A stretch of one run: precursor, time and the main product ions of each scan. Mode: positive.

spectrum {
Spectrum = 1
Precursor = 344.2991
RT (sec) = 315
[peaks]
'76.0841' '5'
'105.0329' '52'
'105.0697' '5'
'106.0353' '5'
'107.0713' '5'
'109.0990' '8'
'123.1116' '5'
'125.0960' '6'
'132.0798' '5'
'153.0874' '6'
'163.0737' '100'
'164.0784' '18'
'165.0791' '5'
'167.1033' '5'
'172.1029' '5'
'216.1680' '6'
'225.2192' '13'
'227.1038' '5'
'241.0766' '6'
'242.2428' '8'
'244.2542' '7'
'261.1605' '6'
'265.2051' '5'
'268.1889' '5'
'277.2709' '5'
'278.2845' '11'
'279.2920' '6'
'291.2679' '10'
'299.0826' '6'
'306.2788' '8'
'308.2927' '93'
'309.2939' '13'
'310.2940' '5'
'311.1430' '6'
'326.3047' '15'
'336.6681' '6'
}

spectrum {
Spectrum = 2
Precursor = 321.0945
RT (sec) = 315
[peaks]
'105.0301' '54'
'115.0528' '60'
'124.0553' '58'
'132.0866' '51'
'135.0484' '58'
'139.0117' '49'
'139.0281' '56'
'145.0797' '54'
'146.0656' '58'
'149.0214' '47'
'151.0769' '51'
'153.0947' '51'
'160.9744' '54'
'161.0527' '49'
'165.0893' '54'
'167.0673' '44'
'170.9910' '47'
'177.0902' '44'
'197.1888' '60'
'207.0812' '49'
'222.0656' '44'
'227.0529' '63'
'230.1219' '44'
'237.0833' '100'
'240.0744' '49'
'248.0972' '54'
'250.1401' '51'
'259.1637' '95'
'261.1091' '54'
'277.0717' '49'
'281.1138' '70'
'284.2124' '70'
'301.1456' '49'
'301.2354' '54'
'319.1511' '63'
'319.1825' '47'
}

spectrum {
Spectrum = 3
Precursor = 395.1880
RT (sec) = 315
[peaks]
'101.0625' '3'
'105.0314' '23'
'108.0590' '3'
'111.0418' '8'
'123.0418' '10'
'135.0414' '4'
'151.0769' '3'
'151.9922' '3'
'163.0191' '3'
'177.0893' '100'
'178.0917' '20'
'183.1074' '6'
'193.0453' '3'
'194.9339' '3'
'201.1109' '14'
'202.1187' '3'
'230.1400' '3'
'233.0732' '4'
'236.1445' '4'
'237.0497' '3'
'267.1188' '3'
'272.1594' '3'
'273.1668' '11'
'274.1747' '3'
'276.1689' '3'
'281.0771' '3'
'294.1962' '3'
'319.2186' '4'
'323.1379' '3'
'330.2060' '4'
'351.0714' '3'
'361.2544' '3'
'377.1935' '10'
'378.2000' '4'
'393.2224' '6'
'393.2529' '6'
}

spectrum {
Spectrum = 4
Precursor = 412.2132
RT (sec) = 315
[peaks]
'101.0584' '3'
'105.0320' '14'
'106.0364' '5'
'111.0420' '5'
'111.1142' '2'
'115.0656' '2'
'119.0894' '4'
'123.0449' '2'
'129.0565' '3'
'137.0915' '2'
'138.0266' '3'
'145.1000' '3'
'165.0817' '3'
'177.0889' '100'
'178.0924' '19'
'183.1375' '2'
'194.9727' '2'
'195.1000' '9'
'201.1104' '16'
'203.1212' '2'
'225.0591' '3'
'249.2196' '3'
'273.1664' '17'
'274.1696' '6'
'288.1845' '3'
'347.1117' '4'
'359.2484' '2'
'369.1953' '3'
'373.1481' '2'
'377.1959' '9'
'378.1972' '6'
'379.1982' '3'
'379.2424' '3'
'391.2398' '3'
'395.2055' '4'
'410.2107' '3'
}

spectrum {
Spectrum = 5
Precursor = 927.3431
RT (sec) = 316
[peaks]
'91.9251' '41'
'119.0839' '39'
'131.0854' '62'
'134.0659' '41'
'141.0680' '36'
'143.0822' '72'
'157.1058' '42'
'170.1065' '36'
'173.0991' '38'
'179.0867' '36'
'187.1112' '45'
'195.0338' '39'
'209.1290' '48'
'219.1148' '50'
'221.1333' '70'
'232.1250' '38'
'247.1560' '38'
'248.1505' '36'
'287.1359' '47'
'294.8923' '41'
'305.1859' '36'
'307.1718' '52'
'369.7417' '41'
'430.1058' '36'
'507.2374' '78'
'565.9471' '52'
'567.2543' '100'
'568.2613' '56'
'627.2719' '45'
'630.1184' '44'
'677.9765' '42'
'786.3519' '44'
'867.4050' '41'
'923.0042' '42'
'924.0119' '41'
'925.3654' '53'
}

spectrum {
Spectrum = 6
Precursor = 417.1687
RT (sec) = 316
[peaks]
'91.0542' '22'
'107.0878' '22'
'115.0763' '22'
'116.0500' '23'
'119.0844' '100'
'121.1015' '22'
'127.1480' '21'
'135.0796' '34'
'137.0963' '33'
'149.0215' '35'
'154.1322' '24'
'155.0741' '22'
'177.0889' '40'
'177.1181' '21'
'179.1347' '20'
'182.1005' '23'
'185.0502' '20'
'209.1895' '20'
'211.1321' '22'
'257.1185' '20'
'275.1458' '21'
'287.0838' '25'
'295.1486' '22'
'309.2453' '21'
'310.0745' '28'
'317.2185' '22'
'318.1824' '21'
'322.1453' '20'
'342.1698' '21'
'344.2582' '23'
'352.1976' '21'
'397.0858' '21'
'399.2718' '22'
'415.0642' '29'
'415.2046' '21'
'415.2640' '21'
}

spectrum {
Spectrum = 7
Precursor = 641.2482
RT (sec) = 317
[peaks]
'107.0808' '39'
'117.0689' '41'
'121.0643' '44'
'129.0642' '39'
'142.0782' '49'
'142.1137' '49'
'144.0885' '77'
'145.0974' '41'
'149.0582' '51'
'151.1112' '38'
'155.1088' '39'
'159.1134' '39'
'163.1106' '41'
'165.1227' '49'
'167.0829' '38'
'175.1497' '39'
'199.1486' '74'
'238.1408' '44'
'269.0428' '48'
'269.1048' '39'
'269.1276' '48'
'282.2786' '41'
'335.2160' '54'
'341.2107' '46'
'350.1225' '48'
'365.1376' '100'
'368.1953' '38'
'369.1879' '39'
'508.7661' '43'
'561.2928' '41'
'563.3038' '57'
'581.2555' '51'
'608.3855' '41'
'609.3524' '64'
'638.3214' '56'
'639.3499' '67'
}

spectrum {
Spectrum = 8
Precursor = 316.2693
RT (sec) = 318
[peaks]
'88.0721' '9'
'101.9479' '6'
'105.0331' '48'
'106.0349' '7'
'106.0860' '45'
'107.0817' '9'
'125.0028' '6'
'137.0963' '6'
'149.0581' '100'
'150.0617' '24'
'151.0623' '6'
'163.0725' '7'
'163.1106' '7'
'165.0077' '10'
'165.9950' '7'
'173.1243' '6'
'175.0340' '6'
'177.0897' '22'
'197.1275' '7'
'214.0134' '7'
'227.1280' '7'
'234.2086' '7'
'240.2132' '6'
'245.0878' '6'
'247.1307' '8'
'248.9625' '9'
'255.2289' '95'
'264.2284' '7'
'269.1765' '7'
'280.8141' '7'
'283.1879' '7'
'286.1364' '6'
'298.2685' '6'
'299.3235' '6'
'302.2198' '8'
'314.3216' '6'
}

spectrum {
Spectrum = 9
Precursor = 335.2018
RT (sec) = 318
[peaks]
'105.0312' '23'
'106.0349' '20'
'149.0583' '100'
'150.0637' '95'
'151.0647' '26'
'151.0916' '18'
'194.1214' '17'
'205.2001' '20'
'215.0208' '21'
'225.1098' '18'
'244.0833' '22'
'252.0050' '17'
'262.0963' '27'
'263.0854' '19'
'277.2140' '20'
'284.1956' '23'
'285.1449' '18'
'289.1270' '21'
'291.1046' '19'
'293.0482' '17'
'296.2903' '19'
'296.3143' '20'
'313.1979' '18'
'322.1880' '20'
'326.1506' '18'
'332.3143' '23'
'333.1703' '45'
'333.2000' '39'
}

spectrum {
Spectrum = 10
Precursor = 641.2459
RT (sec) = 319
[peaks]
'91.0545' '52'
'95.0507' '61'
'110.0688' '63'
'125.0983' '52'
'129.0653' '65'
'131.0855' '54'
'133.1031' '50'
'145.1037' '59'
'146.1040' '48'
'148.1151' '52'
'163.1095' '52'
'171.1124' '54'
'185.7837' '63'
'199.1382' '67'
'200.1423' '52'
'209.0543' '54'
'213.1503' '57'
'261.1252' '52'
'278.1317' '54'
'278.2212' '54'
'282.2783' '96'
'284.0951' '59'
'296.1979' '52'
'300.2830' '70'
'365.1376' '100'
'366.1360' '54'
'381.0511' '50'
'393.2362' '61'
'473.1810' '65'
'493.1780' '57'
'530.0792' '50'
'609.7933' '65'
'625.3749' '98'
'638.3275' '74'
'638.4453' '52'
'639.6113' '67'
}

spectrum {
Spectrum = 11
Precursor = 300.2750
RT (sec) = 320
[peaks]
'94.0695' '1'
'103.0751' '1'
'105.0321' '2'
'111.1154' '1'
'123.1147' '2'
'125.0938' '1'
'131.1082' '2'
'135.1131' '2'
'138.1317' '1'
'163.0728' '1'
'177.0909' '4'
'178.0932' '1'
'208.1383' '1'
'211.2081' '2'
'212.2052' '2'
'215.0150' '1'
'226.1162' '1'
'228.0816' '1'
'239.2330' '2'
'252.2652' '11'
'253.2671' '5'
'257.2441' '6'
'257.8777' '1'
'258.2475' '1'
'259.2604' '1'
'262.1994' '1'
'264.2657' '4'
'265.1811' '1'
'267.1978' '3'
'281.2076' '2'
'282.2768' '100'
'283.2801' '21'
'284.2832' '3'
'285.2088' '2'
'298.2477' '1'
'298.3129' '1'
}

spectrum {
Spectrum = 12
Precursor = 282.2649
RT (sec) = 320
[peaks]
'97.0263' '35'
'103.0751' '36'
'130.9398' '39'
'135.1177' '30'
'137.1288' '30'
'139.1149' '38'
'153.1218' '28'
'163.0724' '32'
'166.1230' '29'
'186.1335' '29'
'205.1944' '29'
'212.1183' '28'
'219.2100' '33'
'226.1132' '33'
'238.9667' '35'
'239.1991' '23'
'243.0904' '41'
'247.2431' '29'
'252.2653' '100'
'263.2435' '29'
'264.2650' '35'
'266.1871' '41'
'267.1936' '33'
'280.0282' '35'
}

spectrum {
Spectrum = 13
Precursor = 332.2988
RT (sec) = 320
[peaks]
'105.0319' '44'
'106.0336' '3'
'122.0352' '3'
'122.1033' '4'
'135.0784' '4'
'149.0586' '100'
'150.0611' '23'
'155.1057' '2'
'165.0791' '4'
'171.0326' '4'
'173.1112' '4'
'182.1675' '4'
'186.1199' '4'
'193.0785' '4'
'199.1339' '4'
'211.0598' '4'
'216.1681' '4'
'217.1191' '4'
'223.1335' '5'
'230.2034' '4'
'262.1382' '4'
'264.2412' '4'
'277.2126' '5'
'279.1871' '4'
'286.2741' '4'
'295.1689' '4'
'295.2184' '6'
'296.2886' '9'
'297.1705' '4'
'299.7018' '4'
'307.2137' '4'
'314.1346' '4'
'314.3083' '3'
'315.2244' '5'
'316.2913' '4'
'330.3145' '4'
}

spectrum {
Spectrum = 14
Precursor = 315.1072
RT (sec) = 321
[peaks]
'105.0325' '22'
'106.0366' '7'
'106.0862' '1'
'125.1295' '1'
'141.1271' '1'
'149.0586' '100'
'149.1295' '1'
'150.0612' '12'
'151.1186' '1'
'153.1219' '1'
'155.1038' '2'
'161.1335' '1'
'163.0737' '3'
'165.0563' '1'
'167.1343' '1'
'169.1606' '1'
'177.0890' '3'
'179.0017' '1'
'183.0973' '1'
'201.9975' '1'
'221.0921' '1'
'221.1808' '1'
'221.2370' '1'
'227.1280' '1'
'229.0707' '2'
'235.2443' '1'
'245.2234' '1'
'261.2141' '1'
'268.2575' '2'
'269.1048' '1'
'277.1547' '2'
'277.2124' '1'
'279.2382' '2'
'281.2553' '1'
'290.0508' '1'
'313.1571' '1'
}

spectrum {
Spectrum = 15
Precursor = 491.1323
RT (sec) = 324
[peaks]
'105.0320' '12'
'149.0583' '12'
'160.9896' '2'
'197.0089' '2'
'215.0202' '2'
'249.0413' '2'
'267.0519' '2'
'268.0552' '1'
'273.0736' '1'
'285.0610' '3'
'327.0474' '1'
'334.0392' '1'
'334.0949' '100'
'335.0992' '7'
'336.0893' '4'
'337.1053' '1'
'345.0635' '2'
'353.0663' '1'
'363.0745' '1'
'371.0776' '6'
'372.0814' '2'
'389.0938' '2'
'475.1048' '9'
'476.1072' '4'
}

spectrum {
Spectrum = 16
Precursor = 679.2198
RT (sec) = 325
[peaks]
'95.0507' '2'
'95.0818' '2'
'105.0668' '2'
'106.0321' '2'
'109.0637' '2'
'151.0745' '2'
'185.0502' '2'
'203.1038' '3'
'205.0892' '2'
'209.0429' '3'
'220.1206' '2'
'245.0793' '2'
'248.9311' '2'
'253.1775' '2'
'336.9638' '2'
'337.1036' '48'
'338.1063' '15'
'339.1226' '3'
'348.1795' '2'
'353.0675' '3'
'353.1684' '2'
'364.7056' '2'
'365.1322' '100'
'365.1959' '2'
'366.1366' '14'
'367.1396' '3'
'367.2048' '2'
'367.2357' '3'
'377.2304' '2'
'488.2632' '2'
'528.3122' '3'
'543.2007' '3'
'637.2757' '2'
'637.3459' '2'
'646.3014' '2'
'677.3997' '2'
}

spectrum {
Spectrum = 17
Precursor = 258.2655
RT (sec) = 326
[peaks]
'91.0542' '12'
'95.0856' '12'
'97.1008' '16'
'105.0342' '14'
'113.0577' '12'
'114.0592' '13'
'117.0912' '23'
'118.0902' '14'
'121.1037' '16'
'125.0941' '27'
'127.0382' '12'
'127.1099' '14'
'133.0619' '14'
'139.1126' '18'
'143.1025' '27'
'163.0739' '100'
'164.0759' '23'
'173.1296' '16'
'179.0017' '14'
'188.1762' '14'
'189.1108' '18'
'195.1728' '14'
'196.1823' '17'
'197.0828' '16'
'201.1817' '14'
'225.1756' '13'
'227.0441' '14'
'233.1388' '18'
'235.0796' '14'
'239.1488' '15'
'240.0961' '13'
'240.1556' '18'
'240.2663' '27'
'241.2651' '18'
'243.2021' '18'
'256.2552' '14'
}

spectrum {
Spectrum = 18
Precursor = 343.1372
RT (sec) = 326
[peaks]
'105.0316' '43'
'106.0338' '6'
'111.1143' '5'
'123.1161' '4'
'141.0870' '5'
'143.1085' '4'
'146.0729' '5'
'149.0604' '4'
'153.0235' '5'
'162.8568' '4'
'163.0737' '100'
'164.0757' '20'
'165.0793' '10'
'166.0565' '4'
'174.9919' '5'
'177.0890' '4'
'181.0734' '6'
'192.1047' '6'
'223.2020' '4'
'224.0999' '4'
'227.1759' '4'
'231.2091' '5'
'233.1176' '5'
'233.2208' '6'
'237.2305' '5'
'240.2317' '4'
'249.2229' '4'
'259.2461' '6'
'277.1778' '4'
'286.1446' '4'
'287.0889' '4'
'309.2383' '5'
'323.1811' '5'
'327.0772' '5'
'329.0151' '5'
'341.2603' '7'
}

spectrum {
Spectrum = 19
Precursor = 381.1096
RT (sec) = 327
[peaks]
'105.0729' '40'
'129.9952' '40'
'132.9610' '40'
'149.1357' '42'
'151.0721' '46'
'158.9729' '40'
'159.1159' '38'
'161.1313' '58'
'173.1217' '44'
'177.0652' '44'
'183.1403' '52'
'189.1183' '40'
'191.1414' '40'
'204.1393' '38'
'207.1071' '42'
'209.0401' '40'
'209.1293' '44'
'235.0400' '46'
'246.1160' '52'
'260.0502' '42'
'280.2580' '48'
'291.1908' '94'
'296.1024' '44'
'296.1639' '54'
'298.1346' '60'
'303.2368' '40'
'319.6808' '40'
'337.1003' '100'
'338.1067' '73'
'347.1601' '40'
'355.0240' '42'
'357.2527' '40'
'361.2791' '50'
'363.2588' '40'
'366.3055' '44'
'367.2422' '40'
}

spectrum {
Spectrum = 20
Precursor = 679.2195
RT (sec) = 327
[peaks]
'99.9762' '3'
'105.0729' '3'
'144.9960' '3'
'159.0807' '3'
'163.0754' '3'
'164.0777' '3'
'186.1037' '3'
'203.0642' '3'
'218.1605' '3'
'245.1407' '3'
'273.1477' '3'
'293.1301' '3'
'319.0945' '3'
'337.1044' '68'
'337.2303' '3'
'338.1070' '16'
'339.2387' '4'
'344.0222' '4'
'361.2271' '4'
'362.1281' '3'
'365.1349' '100'
'365.2281' '4'
'366.1365' '38'
'390.3008' '3'
'418.1820' '3'
'434.1594' '3'
'453.3376' '4'
'505.3503' '3'
'540.2301' '3'
'639.3604' '3'
'643.4086' '3'
'659.4562' '4'
'660.4586' '4'
'673.2486' '3'
'676.3318' '3'
'677.3994' '4'
}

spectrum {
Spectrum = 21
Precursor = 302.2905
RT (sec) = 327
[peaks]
'95.0861' '4'
'106.0330' '3'
'113.0592' '8'
'123.1132' '3'
'127.1189' '4'
'129.0675' '4'
'129.0879' '4'
'131.1334' '3'
'131.8333' '4'
'135.1132' '4'
'138.1365' '4'
'155.0370' '4'
'156.1431' '4'
'164.0769' '4'
'164.1508' '3'
'171.1290' '4'
'177.0943' '4'
'178.0932' '7'
'243.0503' '4'
'246.2234' '6'
'249.2544' '4'
'254.2846' '15'
'258.2804' '3'
'261.1094' '4'
'265.2183' '4'
'266.2837' '9'
'269.2092' '4'
'271.1831' '3'
'282.1517' '4'
'282.2152' '3'
'283.1502' '4'
'284.2924' '100'
'285.1418' '4'
'285.2953' '31'
'286.2992' '6'
'299.2548' '3'
}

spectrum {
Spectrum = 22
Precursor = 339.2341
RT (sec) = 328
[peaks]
'94.0744' '1'
'105.0325' '1'
'111.1206' '1'
'119.0732' '1'
'129.9703' '2'
'135.1166' '2'
'142.9730' '1'
'146.0033' '1'
'163.0689' '1'
'170.0851' '1'
'171.0952' '2'
'181.1173' '1'
'212.0866' '2'
'215.0356' '1'
'229.0617' '2'
'247.1147' '2'
'252.1347' '1'
'257.0995' '1'
'257.2465' '1'
'259.1406' '1'
'259.1630' '1'
'265.1309' '2'
'268.2608' '1'
'269.2256' '2'
'279.2272' '1'
'295.0838' '1'
'303.1850' '2'
'303.3027' '1'
'319.0910' '1'
'319.2287' '1'
'321.2005' '1'
'323.1096' '1'
'325.1929' '1'
'330.2027' '2'
'337.1027' '100'
'337.2307' '2'
}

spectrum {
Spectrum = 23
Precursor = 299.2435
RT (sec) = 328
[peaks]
'100.0836' '7'
'109.1010' '7'
'111.1164' '10'
'112.1204' '9'
'121.1005' '8'
'137.1010' '9'
'137.1308' '12'
'141.1243' '13'
'153.1269' '8'
'163.0762' '9'
'165.1262' '13'
'170.1602' '7'
'177.0905' '27'
'177.1287' '7'
'179.1470' '9'
'181.0076' '7'
'201.1395' '8'
'207.0757' '8'
'207.1644' '8'
'237.2244' '8'
'239.1606' '8'
'241.0768' '8'
'243.0565' '8'
'245.2327' '12'
'253.2477' '12'
'254.2826' '24'
'257.2499' '20'
'258.1494' '8'
'259.2526' '8'
'263.2405' '9'
'264.2414' '9'
'265.1381' '8'
'275.2614' '13'
'279.0711' '9'
'282.2925' '9'
'284.2917' '100'
}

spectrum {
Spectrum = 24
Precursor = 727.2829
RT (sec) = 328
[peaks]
'91.0489' '69'
'93.0705' '42'
'95.0475' '42'
'109.0575' '38'
'117.0712' '47'
'126.0519' '41'
'127.0741' '42'
'129.0660' '39'
'131.0492' '36'
'143.0848' '88'
'157.0997' '36'
'166.0745' '36'
'172.1292' '44'
'176.0323' '36'
'181.1146' '39'
'189.1402' '36'
'197.1275' '55'
'209.1551' '39'
'213.1142' '36'
'225.1649' '100'
'243.0193' '36'
'267.1190' '38'
'326.0898' '41'
'331.2151' '36'
'341.2328' '39'
'345.2232' '38'
'365.2106' '47'
'367.1814' '39'
'405.2260' '38'
'432.0081' '41'
'480.7408' '47'
'544.2766' '39'
'621.8419' '38'
'647.3091' '56'
'671.4033' '47'
'724.4018' '48'
}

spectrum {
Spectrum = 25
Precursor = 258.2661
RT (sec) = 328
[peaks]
'100.9766' '16'
'105.0314' '47'
'109.1011' '14'
'129.0562' '15'
'139.1126' '14'
'141.0869' '13'
'147.1418' '19'
'153.0900' '17'
'161.1285' '14'
'163.0446' '17'
'163.0743' '100'
'164.0796' '21'
'165.0818' '16'
'165.1253' '14'
'171.0988' '36'
'173.1558' '14'
'181.0959' '17'
'189.1621' '14'
'215.0122' '16'
'220.1442' '17'
'225.1833' '15'
'237.2091' '15'
'240.0838' '23'
'240.2680' '54'
'241.2682' '14'
}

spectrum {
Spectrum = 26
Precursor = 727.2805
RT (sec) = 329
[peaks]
'91.0542' '83'
'95.0813' '54'
'105.0322' '54'
'111.0808' '48'
'113.9849' '48'
'117.0727' '46'
'119.0840' '46'
'131.0856' '50'
'143.0807' '52'
'154.0952' '48'
'163.1436' '48'
'171.1004' '67'
'185.1395' '54'
'219.0659' '50'
'225.1598' '54'
'251.1444' '62'
'271.1307' '48'
'275.2053' '48'
'301.2080' '81'
'304.3007' '52'
'337.1000' '100'
'359.3263' '58'
'367.1394' '83'
'393.2917' '48'
'407.2367' '90'
'457.8892' '50'
'471.6603' '52'
'475.2812' '48'
'492.3223' '48'
'519.3282' '50'
'547.3002' '48'
'557.4492' '48'
'584.3488' '54'
'612.3593' '50'
'616.0942' '54'
'691.3676' '69'
}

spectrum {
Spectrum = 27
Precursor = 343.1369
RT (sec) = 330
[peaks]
'95.0856' '3'
'105.0325' '35'
'105.9020' '3'
'106.0483' '4'
'123.0433' '2'
'124.1218' '2'
'125.0917' '2'
'163.0739' '100'
'164.0762' '10'
'168.0454' '2'
'169.1166' '2'
'179.1853' '2'
'195.1422' '2'
'201.1084' '3'
'204.0894' '2'
'205.1889' '2'
'211.0599' '2'
'213.0837' '2'
'215.0618' '2'
'251.0782' '2'
'264.1508' '2'
'267.0865' '2'
'282.2761' '12'
'284.2927' '2'
'287.1563' '2'
'291.2269' '2'
'307.2278' '2'
'309.2056' '2'
'311.2274' '2'
'323.2039' '2'
'324.2255' '3'
'326.3023' '7'
'327.0752' '4'
'327.2534' '3'
'341.1151' '2'
'341.1555' '3'
}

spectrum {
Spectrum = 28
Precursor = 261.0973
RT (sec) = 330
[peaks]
'111.1143' '28'
'113.0614' '32'
'119.0861' '28'
'155.0667' '32'
'167.0186' '29'
'209.1522' '28'
'219.1748' '32'
'223.1217' '26'
'239.0037' '38'
'241.2314' '28'
'241.2805' '25'
'258.2733' '66'
'259.2794' '100'
}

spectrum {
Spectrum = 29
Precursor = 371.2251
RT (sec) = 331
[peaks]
'105.0322' '27'
'110.1033' '23'
'111.0802' '45'
'123.0146' '23'
'125.0940' '48'
'127.1094' '64'
'142.1255' '25'
'143.0752' '33'
'149.0593' '25'
'153.0874' '46'
'156.0709' '33'
'163.0775' '22'
'167.1059' '25'
'171.0997' '100'
'172.1004' '23'
'173.1348' '32'
'175.1470' '25'
'181.1188' '24'
'189.1105' '86'
'190.1147' '33'
'197.1219' '23'
'207.0870' '24'
'227.1249' '86'
'228.1328' '39'
'233.1054' '24'
'239.1251' '23'
'263.2403' '23'
'269.1341' '34'
'273.1674' '24'
'274.1409' '28'
'277.2174' '23'
'290.1761' '27'
'315.1770' '24'
'318.9488' '24'
'337.2327' '28'
'369.1474' '23'
}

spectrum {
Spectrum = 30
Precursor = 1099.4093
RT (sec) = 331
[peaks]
'96.0477' '40'
'117.0683' '41'
'143.0833' '79'
'145.1039' '53'
'157.0998' '54'
'159.1159' '47'
'209.1285' '49'
'210.1320' '39'
'217.0997' '40'
'219.1188' '47'
'236.0377' '41'
'239.1420' '39'
'248.1475' '49'
'263.1436' '69'
'274.1697' '46'
'275.1408' '50'
'277.1625' '50'
'417.2375' '100'
'477.2550' '43'
'559.2739' '57'
'619.2828' '70'
'679.3033' '64'
'739.3313' '91'
'740.3176' '94'
'800.3575' '66'
'859.3665' '63'
'860.3775' '49'
'861.3641' '43'
'919.3745' '47'
'920.3853' '81'
'979.4091' '49'
'980.4045' '49'
'1094.4923' '49'
'1095.5063' '50'
'1096.5237' '50'
'1097.4521' '47'
}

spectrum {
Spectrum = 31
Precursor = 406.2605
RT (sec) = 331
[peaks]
'105.0260' '4'
'107.0426' '4'
'107.0837' '6'
'109.1011' '4'
'125.0538' '4'
'127.1121' '4'
'153.0702' '4'
'171.1040' '4'
'172.1056' '7'
'179.1719' '4'
'189.1073' '4'
'189.1565' '4'
'195.0700' '4'
'201.1487' '23'
'202.1529' '12'
'209.1464' '4'
'225.1129' '4'
'227.1249' '31'
'228.1315' '7'
'241.1570' '4'
'244.0213' '4'
'245.1388' '25'
'246.1390' '4'
'249.1507' '4'
'251.0484' '4'
'276.1526' '4'
'291.1917' '4'
'305.1474' '5'
'309.2418' '7'
'353.2879' '5'
'363.2108' '4'
'365.0508' '4'
'365.1365' '6'
'371.2401' '100'
'372.2434' '22'
'375.2212' '5'
}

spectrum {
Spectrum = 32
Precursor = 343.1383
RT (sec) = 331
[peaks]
'80.0218' '4'
'98.0592' '3'
'98.9946' '4'
'105.0314' '40'
'105.9695' '5'
'106.0374' '4'
'107.0384' '3'
'107.0837' '5'
'149.0603' '4'
'163.0740' '100'
'164.0802' '16'
'165.0715' '3'
'179.1054' '4'
'183.0972' '4'
'185.1123' '4'
'201.1111' '4'
'207.1357' '4'
'209.1492' '4'
'214.1908' '4'
'219.2159' '3'
'221.0477' '4'
'241.1014' '3'
'241.2342' '4'
'245.0690' '4'
'253.1711' '4'
'282.2718' '4'
'291.1884' '5'
'292.2083' '4'
'293.2900' '5'
'300.0979' '4'
'307.0988' '4'
'307.2765' '4'
'308.2811' '4'
'309.2487' '5'
'319.1929' '5'
'328.1969' '4'
}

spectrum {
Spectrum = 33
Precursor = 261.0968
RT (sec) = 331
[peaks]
'97.0890' '42'
'121.1014' '42'
'130.9990' '36'
'139.0727' '36'
'147.1224' '47'
'149.0919' '45'
'163.1461' '38'
'167.0854' '43'
'171.1431' '47'
'189.0143' '40'
'205.0379' '38'
'216.9317' '43'
'221.1896' '40'
'225.1367' '40'
'225.1726' '40'
'259.2806' '100'
}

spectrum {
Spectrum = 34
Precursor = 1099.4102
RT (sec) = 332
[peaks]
'117.0690' '47'
'126.0608' '36'
'167.0854' '35'
'172.1160' '32'
'179.0815' '56'
'184.1144' '33'
'196.1153' '32'
'199.1143' '31'
'206.0527' '32'
'213.1243' '41'
'219.1157' '55'
'230.1009' '51'
'235.1103' '32'
'244.1293' '46'
'277.1016' '35'
'279.1748' '32'
'357.2076' '55'
'360.1520' '32'
'366.1685' '35'
'417.2360' '53'
'538.2817' '36'
'559.2656' '68'
'619.2831' '63'
'739.3302' '56'
'740.3177' '32'
'799.3489' '74'
'859.3718' '69'
'883.7187' '33'
'919.3953' '100'
'921.3781' '59'
'979.4175' '32'
'980.4275' '44'
'984.9827' '32'
'1039.4088' '33'
'1095.5142' '74'
'1096.5094' '41'
}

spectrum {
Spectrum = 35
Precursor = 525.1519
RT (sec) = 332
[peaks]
'99.0361' '40'
'107.0837' '47'
'129.0697' '40'
'133.1032' '44'
'150.0621' '44'
'150.1376' '36'
'156.1057' '42'
'164.1354' '38'
'171.1118' '45'
'173.1269' '44'
'183.0058' '36'
'183.1134' '40'
'195.0839' '36'
'199.0554' '36'
'201.1647' '40'
'227.1160' '44'
'273.1608' '36'
'275.1623' '40'
'277.1844' '40'
'289.2252' '42'
'305.0918' '36'
'309.1649' '60'
'327.8693' '40'
'355.2456' '38'
'359.2094' '38'
'360.2690' '100'
'365.1304' '75'
'369.1534' '45'
'373.1791' '38'
'457.9614' '38'
'468.0402' '40'
'509.3806' '58'
'514.7794' '42'
'518.2541' '40'
'523.2357' '42'
'523.3171' '60'
}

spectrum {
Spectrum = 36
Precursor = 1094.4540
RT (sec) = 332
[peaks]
'91.0530' '51'
'121.0643' '51'
'125.0605' '49'
'131.0839' '100'
'147.1200' '57'
'149.0555' '49'
'155.0826' '62'
'167.0851' '79'
'173.0948' '53'
'175.1076' '49'
'179.0855' '49'
'195.1116' '81'
'206.1040' '72'
'207.1198' '49'
'213.1225' '68'
'217.0899' '53'
'221.1350' '53'
'241.1138' '57'
'248.1569' '53'
'256.1153' '53'
'275.1797' '68'
'341.1959' '57'
'477.2583' '83'
'479.2858' '60'
'499.2503' '51'
'717.3354' '55'
'739.3210' '74'
'799.3475' '85'
'800.3253' '51'
'805.7819' '60'
'837.3716' '60'
'919.3981' '62'
'920.3781' '64'
'957.4178' '53'
'981.4106' '57'
'1019.4413' '62'
}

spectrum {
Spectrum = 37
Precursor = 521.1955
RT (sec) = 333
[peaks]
'93.0705' '8'
'104.1075' '9'
'105.0325' '36'
'112.9914' '9'
'123.0410' '8'
'124.9978' '19'
'129.0923' '8'
'141.0916' '7'
'147.0813' '9'
'149.0589' '33'
'150.0596' '8'
'161.0098' '10'
'163.0764' '16'
'184.0711' '100'
'185.0737' '8'
'189.1209' '7'
'189.1646' '9'
'193.0818' '18'
'207.0656' '7'
'213.0836' '7'
'221.1116' '7'
'261.1509' '7'
'270.0807' '7'
'274.1638' '9'
'277.1695' '7'
'289.1709' '8'
'293.0971' '24'
'299.1960' '8'
'307.1858' '8'
'324.1537' '12'
'337.1259' '10'
'342.0556' '9'
'365.1115' '7'
'369.1265' '10'
'385.7069' '7'
'484.3369' '8'
}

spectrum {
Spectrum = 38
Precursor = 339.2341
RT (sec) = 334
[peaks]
'105.0345' '3'
'107.0856' '3'
'109.1010' '3'
'123.1093' '2'
'141.0915' '2'
'152.1024' '2'
'154.9353' '3'
'155.1011' '2'
'161.1283' '2'
'163.0721' '6'
'189.0825' '2'
'195.1003' '2'
'214.0858' '3'
'228.0845' '3'
'244.1359' '2'
'255.1073' '3'
'257.2457' '3'
'285.1749' '2'
'290.1046' '2'
'297.0572' '2'
'303.2191' '2'
'304.2343' '2'
'305.1002' '2'
'310.2771' '3'
'315.0476' '3'
'317.1791' '3'
'319.7016' '2'
'323.1150' '2'
'323.1806' '2'
'336.1245' '3'
'337.1020' '100'
'337.2321' '6'
'337.2773' '2'
}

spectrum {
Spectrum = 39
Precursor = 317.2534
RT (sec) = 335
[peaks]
'97.0639' '7'
'99.0776' '7'
'105.0309' '63'
'106.0355' '12'
'107.0815' '11'
'123.1170' '6'
'125.1271' '6'
'141.1261' '11'
'145.0844' '6'
'147.1126' '6'
'149.0576' '100'
'150.0616' '28'
'151.1086' '12'
'155.1418' '11'
'156.1463' '8'
'163.1481' '6'
'165.1224' '10'
'167.1366' '6'
'169.1196' '11'
'177.0893' '6'
'178.0955' '9'
'179.1451' '9'
'187.0730' '6'
'189.1610' '13'
'193.1564' '11'
'193.1944' '7'
'195.1059' '6'
'197.1858' '6'
'245.2269' '28'
'246.2194' '11'
'261.2170' '7'
'263.2355' '6'
'264.2391' '14'
'281.2424' '18'
'298.3071' '8'
'299.2566' '10'
}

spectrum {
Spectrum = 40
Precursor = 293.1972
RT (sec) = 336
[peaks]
'95.0507' '28'
'106.0349' '19'
'109.1028' '41'
'111.0451' '22'
'111.0780' '20'
'117.0658' '20'
'137.1288' '20'
'142.1705' '19'
'145.1012' '19'
'151.1092' '100'
'152.1131' '32'
'158.0917' '21'
'161.0929' '28'
'169.0958' '30'
'175.1233' '19'
'177.0968' '20'
'177.1233' '32'
'182.0736' '20'
'193.1216' '20'
'195.1004' '29'
'201.1590' '19'
'204.0937' '23'
'210.0731' '23'
'211.1464' '19'
'213.2142' '19'
'223.1313' '48'
'224.0908' '21'
'230.1340' '23'
'247.1977' '22'
'250.2124' '19'
'275.1993' '72'
'276.1964' '26'
'277.2128' '38'
'279.2203' '19'
'283.1542' '20'
'288.6978' '22'
}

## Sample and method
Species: Homo sapiens
Mass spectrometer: maXis
Preparation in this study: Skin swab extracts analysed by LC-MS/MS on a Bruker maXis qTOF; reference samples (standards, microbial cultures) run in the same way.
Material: skin swab
Data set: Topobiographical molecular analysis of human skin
